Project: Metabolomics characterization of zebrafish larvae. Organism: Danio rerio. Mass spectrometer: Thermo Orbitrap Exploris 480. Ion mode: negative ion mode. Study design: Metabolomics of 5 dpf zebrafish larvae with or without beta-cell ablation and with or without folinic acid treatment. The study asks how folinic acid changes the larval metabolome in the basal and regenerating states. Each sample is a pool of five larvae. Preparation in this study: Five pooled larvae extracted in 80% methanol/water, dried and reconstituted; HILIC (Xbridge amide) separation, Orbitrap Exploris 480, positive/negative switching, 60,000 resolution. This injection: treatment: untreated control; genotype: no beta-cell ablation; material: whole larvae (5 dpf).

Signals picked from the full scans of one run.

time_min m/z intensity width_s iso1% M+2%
9.39 221.031 1.7e5 5 - -
9.39 319.956 1.2e5 6 - -
9.39 614.928 9.5e4 3 - -
9.39 406.917 9.4e4 5 - -
9.39 278.929 7.4e4 4 - -
9.39 314.906 7.3e4 4 - -
9.39 280.945 7.2e4 3 - -
9.41 516.951 2.9e5 5 13 -
9.41 502.935 1.8e5 4 - -
9.41 362.948 1.3e5 4 - -
9.41 474.941 1.2e5 5 - -
9.41 264.971 1.1e5 7 - -
9.41 276.950 1.0e5 4 - -
9.41 196.983 9.0e4 5 - -
9.42 500.977 6.9e5 7 13 15
9.42 404.958 6.3e5 5 11 13
9.42 224.978 4.9e5 10 11 -
9.42 292.966 2.9e5 9 - -
9.42 376.964 2.4e5 4 - -
9.42 598.954 1.9e5 4 - -
9.42 458.967 1.8e5 6 - -
9.42 390.943 1.6e5 4 - -
9.42 584.938 1.1e5 4 - -
9.42 401.959 8.9e4 5 - -
9.42 680.957 8.3e4 7 - -
9.42 444.951 7.1e4 3 - -
9.42 426.022 6.8e4 11 - -
9.42 210.963 6.4e4 6 - -
9.43 486.961 3.8e5 7 13 19
9.43 360.989 3.7e5 14 - -
9.43 278.987 3.3e5 9 - -
9.43 374.969 3.2e5 12 - -
9.43 298.932 1.2e5 8 - -
9.43 472.946 1.1e5 4 - -
9.43 554.948 8.2e4 5 - -
9.43 606.940 7.8e4 7 - -
9.43 380.935 7.8e4 7 - -
9.43 666.942 6.8e4 5 - -
9.44 119.035 5.8e5 15 - -
9.44 404.003 4.3e5 9 - -
9.44 568.964 2.7e5 6 - -
9.44 346.974 1.6e5 13 - -
9.44 650.967 1.4e5 7 - -
9.44 426.961 1.0e5 11 - -
9.44 223.033 9.5e4 3 - -
9.44 540.970 9.3e4 5 - -
9.44 141.004 7.3e4 12 - -
9.44 762.960 6.8e4 6 - -
9.45 456.972 2.6e5 11 - -
9.45 462.938 7.6e4 8 - -
9.46 83.025 2.6e5 3 - -
9.46 664.983 2.2e5 6 - -
9.46 106.041 1.4e5 3 - -
9.46 620.022 1.1e5 7 - -
9.46 109.041 1.1e5 7 - -
9.46 635.996 1.1e5 6 - -
9.46 355.995 1.0e5 7 - -
9.46 98.025 9.4e4 6 - -
9.46 118.016 6.4e4 14 - -
9.47 552.990 7.2e5 7 16 9
9.47 99.006 5.3e5 9 - -
9.47 582.980 3.7e5 6 21 -
9.47 404.998 3.0e5 7 - -
9.47 442.992 2.5e5 11 - -
9.47 303.982 2.4e5 11 - -
9.47 267.046 2.3e5 12 - -
9.47 349.049 2.2e5 11 - -
9.47 236.065 1.7e5 16 - -
9.47 385.985 1.6e5 8 - -
9.47 620.978 1.5e5 9 - -
9.47 702.981 9.6e4 9 - -
9.47 164.957 9.2e4 21 - -
9.47 350.945 7.7e4 11 - -
9.47 211.009 7.3e4 5 - -
9.47 417.037 7.1e4 12 - -
9.48 288.008 6.6e5 6 - -
9.48 649.009 6.4e5 5 19 11
9.48 181.009 6.4e5 13 - -
9.48 440.998 5.2e5 9 - -
9.48 715.038 3.9e5 5 20 -
9.48 523.001 3.5e5 8 15 40
9.48 731.012 3.1e5 5 - -
9.48 509.022 2.1e5 7 - -
9.48 716.997 2.1e5 7 26 -
9.48 574.993 2.0e5 6 - -
9.48 410.987 1.9e5 7 - -
9.48 538.975 1.9e5 9 - -
9.48 452.014 1.9e5 5 - -
9.48 590.967 1.8e5 9 - -
9.48 364.961 1.6e5 11 - -
9.48 508.964 1.6e5 10 - -
9.48 672.969 1.5e5 6 - -
9.48 467.988 1.2e5 9 - -
9.48 495.006 1.1e5 9 - -
9.48 478.975 1.1e5 8 - -
9.48 658.955 1.1e5 7 - -
9.48 191.989 1.1e5 9 - -
9.48 754.974 1.1e5 3 - -
9.48 813.015 1.1e5 6 - -
9.48 292.002 9.7e4 8 - -
9.48 732.971 9.3e4 7 - -
9.48 797.041 9.3e4 5 - -
9.48 739.000 9.3e4 6 - -
9.48 426.982 9.2e4 11 - -
9.48 186.047 8.7e4 14 - -
9.48 740.958 8.5e4 9 - -
9.48 396.971 8.5e4 11 - -
9.48 268.942 8.3e4 12 - -
9.48 524.938 7.8e4 14 - -
9.48 513.055 7.8e4 9 - -
9.48 510.980 7.5e4 11 - -
9.48 534.017 6.4e4 5 - -
9.50 345.016 7.2e5 9 8 -
9.50 619.020 6.4e5 6 - -
9.50 634.993 4.2e5 9 - -
9.50 427.018 3.8e5 7 - -
9.50 701.023 2.9e5 6 21 -
9.50 282.958 2.4e5 12 - -
9.50 260.976 2.0e5 14 - -
9.50 605.004 2.0e5 7 - -
9.50 492.990 1.8e5 7 - -
9.50 210.000 1.6e5 9 - -
9.50 746.986 1.3e5 7 - -
9.50 656.997 1.3e5 7 - -
9.50 560.978 1.1e5 9 - -
9.50 687.006 1.1e5 9 - -
9.50 799.000 8.6e4 5 - -
9.50 446.964 8.2e4 10 - -
9.50 494.949 7.9e4 10 - -
9.50 258.047 7.7e4 8 - -
9.50 463.011 7.7e4 4 - -
9.50 549.991 7.3e4 5 - -
9.50 142.024 7.1e4 12 - -
9.51 106.986 5.6e5 9 - -
9.51 85.004 4.3e5 16 - -
9.51 125.005 4.1e5 11 - -
9.51 194.989 3.7e5 12 - -
9.51 370.011 3.3e5 9 - -
9.51 113.981 2.1e5 10 - -
9.51 248.997 1.9e5 13 - -
9.51 344.979 1.3e5 11 - -
9.51 576.951 9.7e4 12 - -
9.51 328.984 9.0e4 10 - -
9.51 141.029 8.4e4 8 - -
9.51 126.006 8.3e4 10 - -
9.51 783.025 8.1e4 7 - -
9.51 822.961 6.4e4 6 - -
9.51 158.995 6.4e4 6 - -
9.52 263.013 6.5e5 10 - -
9.52 210.008 2.3e5 11 - -
9.52 431.052 1.8e5 7 - -
9.52 141.026 1.5e5 12 - -
9.52 642.981 1.4e5 5 - -
9.52 110.981 1.4e5 10 - -
9.52 688.944 7.3e4 6 - -
9.52 381.009 7.1e4 5 - -
9.52 365.033 6.8e4 9 - -
9.53 331.000 2.8e5 11 - -
9.53 265.075 2.3e5 18 - -
9.53 413.003 1.6e5 8 - -
9.53 273.992 1.5e5 9 - -
9.53 80.002 8.2e4 25 - -
9.53 135.044 8.2e4 5 - -
9.53 124.008 8.0e4 6 - -
9.53 253.031 8.0e4 13 - -
9.54 428.977 1.0e5 14 - -
9.55 178.973 3.4e5 19 - -
9.56 168.028 1.4e5 14 - -
9.56 129.006 1.0e5 12 - -
9.57 335.034 1.2e5 12 - -
9.57 262.976 9.8e4 12 - -
9.57 251.059 7.2e4 19 - -
9.59 106.986 4.0e5 6 - -
9.59 171.027 3.9e5 9 - -
9.59 179.038 3.8e5 16 - -
9.59 221.031 2.9e5 6 - -
9.59 166.994 1.6e5 13 - -
9.59 165.022 1.2e5 6 - -
9.59 283.029 1.1e5 17 - -
9.59 229.069 8.3e4 9 - -
9.60 119.017 1.1e5 18 - -
9.60 222.050 9.9e4 6 - -
9.60 149.094 9.2e4 6 - -
9.61 262.955 7.1e4 10 - -
9.62 119.035 4.5e5 5 - -
9.62 84.991 9.4e4 16 - -
9.63 134.047 2.3e5 8 - -
9.69 112.986 5.2e5 19 - -
9.69 155.066 7.8e4 41 - -
9.70 94.981 1.2e5 10 - -
9.72 194.947 9.9e4 32 - -
9.72 201.017 7.7e4 24 - -
9.73 96.970 7.2e5 8 - -
9.77 78.959 9.3e4 69 - -
9.77 156.998 6.8e4 3 - -
9.80 121.030 2.2e5 3 - -
9.85 120.032 1.9e5 5 - -
9.88 94.981 1.7e5 12 - -
9.95 120.032 1.9e5 8 - -
9.96 116.929 2.5e5 16 - -
